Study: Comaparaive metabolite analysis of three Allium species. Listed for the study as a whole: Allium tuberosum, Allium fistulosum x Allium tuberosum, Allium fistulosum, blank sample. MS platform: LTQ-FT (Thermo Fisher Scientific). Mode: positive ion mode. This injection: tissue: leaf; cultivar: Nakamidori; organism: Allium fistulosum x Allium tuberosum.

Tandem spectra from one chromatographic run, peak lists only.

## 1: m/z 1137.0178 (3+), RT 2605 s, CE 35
(1008.6879;16) (1040.9258;24) (1044.5342;33) (1079.8025;100) (1119.2742;42) (1119.9812;28) (1185.2220;21) (1213.5409;17) (1287.1625;27) (1444.3021;66) (1445.2407;16) (1453.0911;23) (1462.6180;39) (1519.1522;18)

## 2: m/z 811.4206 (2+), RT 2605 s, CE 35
(665.7821;8) (680.1153;56) (681.0436;12) (723.1076;8) (736.6041;100) (737.5128;22) (788.1167;18) (789.1940;6) (793.1769;7) (801.7436;6) (1065.4329;10) (1164.5420;16) (1165.5394;10) (1221.6302;7)

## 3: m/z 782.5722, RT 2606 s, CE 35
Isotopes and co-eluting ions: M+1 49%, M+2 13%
(378.3083;4) (443.5014;4) (456.4203;15) (487.0303;4) (502.2695;100) (516.4383;4) (520.3244;40) (576.4566;6) (620.7196;6) (691.9719;5) (723.4277;5) (736.1761;14) (764.2479;5)

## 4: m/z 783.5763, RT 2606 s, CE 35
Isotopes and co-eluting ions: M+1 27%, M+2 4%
(424.9913;11) (502.3643;100) (503.1494;18) (520.2585;82) (543.0138;17) (561.2835;8) (641.4189;5) (643.5794;16) (722.7505;14) (737.3647;6) (739.0060;11) (761.1375;8) (764.6511;8) (765.5094;17)

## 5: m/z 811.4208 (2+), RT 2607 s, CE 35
(665.7902;7) (666.5097;7) (680.0956;51) (681.0265;9) (722.4100;7) (723.0989;7) (736.5821;100) (737.4955;20) (788.0630;20) (793.6273;8) (1065.5591;8) (1164.5543;17) (1165.5999;10) (1221.5551;7)

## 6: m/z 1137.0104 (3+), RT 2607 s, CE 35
(694.2164;10) (855.7206;8) (863.4689;9) (969.2135;13) (1008.2893;8) (1034.4850;13) (1051.7167;11) (1079.7380;100) (1091.8479;8) (1119.5211;23) (1368.2167;15) (1444.1974;14) (1453.0778;11) (1462.5402;38)

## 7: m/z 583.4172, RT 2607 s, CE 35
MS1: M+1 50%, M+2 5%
(221.1320;14) (377.1958;5) (385.2595;6) (399.2956;7) (425.3530;9) (477.4474;4) (491.3533;100) (565.4192;15)

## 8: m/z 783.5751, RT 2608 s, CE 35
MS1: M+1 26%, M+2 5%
(337.3542;6) (442.9819;7) (446.2035;4) (501.2236;10) (502.3683;100) (503.3735;24) (520.2579;75) (521.3342;10) (541.2587;5) (599.5501;10) (642.7781;5) (736.8544;15) (764.1919;6)

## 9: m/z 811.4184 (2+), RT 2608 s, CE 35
(666.0276;13) (680.0566;46) (681.0109;8) (722.3607;5) (723.0213;9) (736.6031;100) (737.5754;16) (788.1467;21) (793.2839;10) (802.1553;5) (1065.5471;8) (1164.5319;14) (1165.5289;11) (1221.5640;5)

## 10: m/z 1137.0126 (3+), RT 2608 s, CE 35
(856.1536;17) (1034.5543;21) (1040.6749;18) (1054.3606;27) (1079.6399;100) (1080.7354;16) (1109.7078;29) (1116.3330;20) (1117.4730;30) (1119.5920;28) (1213.3700;40) (1286.9706;30) (1444.5800;76) (1462.3542;47)

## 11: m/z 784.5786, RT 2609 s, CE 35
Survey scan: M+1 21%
(319.0385;71) (363.2432;28) (444.4083;50) (484.3589;36) (520.3422;60) (521.3509;52) (522.4659;42) (558.6637;30) (621.4089;32) (622.6930;36) (642.5558;63) (643.2713;100) (722.5954;34) (766.3160;53)

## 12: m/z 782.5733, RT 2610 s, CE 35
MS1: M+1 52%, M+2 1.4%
(395.1383;10) (442.0844;18) (450.0555;11) (502.3730;100) (504.3774;4) (520.3257;75) (579.5617;4) (599.8073;24) (620.4904;7) (641.3192;5) (674.9401;9) (763.3528;12) (764.5294;4)

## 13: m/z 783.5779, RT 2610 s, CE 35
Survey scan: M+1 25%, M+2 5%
(443.1247;10) (472.5757;4) (501.4901;7) (502.4478;100) (503.3865;39) (520.4503;75) (521.4720;21) (599.4885;7) (600.5465;16) (758.0103;6) (765.3436;7)

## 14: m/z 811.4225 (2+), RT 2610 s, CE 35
(666.0322;13) (679.8958;50) (680.5178;43) (722.6762;16) (736.3240;94) (737.0215;100) (788.1083;36) (793.3062;10) (794.0955;8) (994.5064;8) (1065.5325;13) (1164.5469;28) (1165.5454;16) (1221.5376;10)

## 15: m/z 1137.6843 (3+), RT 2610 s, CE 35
(469.2557;23) (997.8970;14) (1001.3101;15) (1054.7786;15) (1079.6428;61) (1119.6914;24) (1213.2494;45) (1286.6262;24) (1368.5638;26) (1444.1188;100) (1444.9933;17) (1462.0851;31) (1462.8351;19) (1518.9656;23)

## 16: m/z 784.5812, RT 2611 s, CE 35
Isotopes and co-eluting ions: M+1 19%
(430.1020;10) (441.4422;19) (454.2963;10) (502.3129;80) (503.4891;100) (504.4088;24) (520.4177;26) (521.4306;64) (522.8595;13) (546.4612;10) (643.3128;15) (738.0876;15) (739.3385;14) (747.8752;12)

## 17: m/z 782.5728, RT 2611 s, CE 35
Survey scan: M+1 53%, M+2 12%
(499.2086;32) (500.9008;6) (502.4076;100) (520.3642;27) (542.4958;19) (553.4788;12) (620.5212;10) (641.4300;18) (691.4624;6) (721.5349;7) (736.0769;10) (739.1588;5) (759.5891;6) (764.2443;7)

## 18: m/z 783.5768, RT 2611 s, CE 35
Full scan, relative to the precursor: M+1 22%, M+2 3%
(348.3978;14) (382.9767;7) (460.9946;18) (502.3312;82) (520.4675;100) (521.4337;25) (599.9022;21) (677.2208;9) (756.0518;8) (764.6085;8)

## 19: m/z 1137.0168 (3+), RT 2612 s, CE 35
(469.3283;26) (1000.5845;14) (1079.7332;100) (1110.9834;21) (1119.8652;34) (1184.3804;16) (1213.4436;15) (1278.1650;15) (1286.6974;52) (1369.2169;26) (1402.8751;14) (1444.2156;66) (1445.1281;24) (1462.1964;49)

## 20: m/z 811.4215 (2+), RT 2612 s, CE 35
(666.0557;18) (679.8708;45) (680.5721;38) (722.6559;16) (727.7914;10) (736.3688;84) (736.9786;100) (787.8616;11) (788.5942;21) (801.8441;12) (1065.5314;13) (1164.5619;22) (1165.6041;19) (1221.5291;12)

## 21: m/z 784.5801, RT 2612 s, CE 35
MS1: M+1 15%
(399.0908;12) (449.1780;22) (459.3176;8) (502.6547;86) (503.5197;67) (521.2155;48) (522.4464;17) (575.8205;100) (590.3426;16) (666.5908;15) (724.3766;14) (739.3660;26) (754.1012;13) (766.2929;78)

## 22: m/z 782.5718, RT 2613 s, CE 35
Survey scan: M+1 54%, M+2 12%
(337.9503;13) (364.4252;10) (477.4315;16) (502.3808;100) (514.1639;9) (516.3649;15) (520.5218;77) (566.3766;8) (599.3696;5) (600.5602;5) (620.4990;4) (641.6315;12) (717.4283;7) (738.5004;5)

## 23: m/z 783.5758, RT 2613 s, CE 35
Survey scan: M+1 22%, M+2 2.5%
(337.1673;4) (445.0321;7) (502.3657;100) (503.3223;25) (520.2448;54) (521.1608;21) (522.0630;6) (599.8401;13) (605.8580;12) (619.9981;10) (685.9333;15) (708.3748;10) (765.6865;14)

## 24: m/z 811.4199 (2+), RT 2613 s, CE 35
(666.0892;11) (680.0983;48) (681.0546;11) (722.3698;7) (723.1483;6) (736.6046;100) (737.5577;14) (788.0267;16) (793.5069;7) (802.0511;6) (1065.4993;7) (1164.5360;15) (1165.5905;12) (1221.4727;7)

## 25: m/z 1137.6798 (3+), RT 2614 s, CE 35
(997.7721;18) (1040.6750;18) (1079.7323;100) (1081.2030;22) (1107.3180;19) (1110.7090;25) (1119.6243;37) (1213.1227;18) (1213.9172;15) (1286.7849;18) (1444.0302;46) (1444.6710;78) (1462.3846;46) (1561.0364;16)

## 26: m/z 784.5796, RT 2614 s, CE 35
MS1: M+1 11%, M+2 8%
(470.7115;45) (497.8592;84) (502.8017;58) (504.5201;100) (521.1297;81) (601.2975;42) (605.5807;95) (622.4451;33) (629.8832;49) (643.4899;92) (709.5495;65) (752.4265;63) (766.3444;48) (782.6968;55)

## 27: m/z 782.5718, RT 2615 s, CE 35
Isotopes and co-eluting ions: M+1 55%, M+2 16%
(301.9748;11) (345.0515;12) (502.4139;100) (520.2780;61) (557.2524;4) (595.5757;9) (599.7012;8) (609.7263;6) (620.3242;11) (723.6109;4) (735.8924;8) (736.6823;6) (763.3336;4) (764.1687;20)

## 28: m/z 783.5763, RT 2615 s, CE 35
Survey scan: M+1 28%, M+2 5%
(335.4158;12) (406.0688;8) (443.3104;23) (463.2064;11) (502.3098;100) (503.4984;24) (504.4130;13) (520.2347;62) (521.2192;32) (599.4321;15) (610.6910;15) (693.1326;13) (723.5908;18) (737.3340;18)

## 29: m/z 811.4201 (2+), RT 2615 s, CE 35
(666.0706;10) (680.0964;50) (680.9972;10) (722.6353;13) (736.5995;100) (737.4974;20) (788.1434;17) (789.0225;5) (793.5680;8) (801.7224;6) (1065.5078;7) (1164.5588;16) (1165.5372;9) (1221.5007;6)

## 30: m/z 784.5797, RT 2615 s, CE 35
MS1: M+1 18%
(445.1621;13) (502.2883;100) (503.4735;62) (504.4562;23) (520.7651;44) (521.6564;14) (621.7705;14) (624.0639;30) (644.4405;23) (645.8286;13) (678.8918;15) (765.8648;28) (766.4809;40) (767.5538;43)
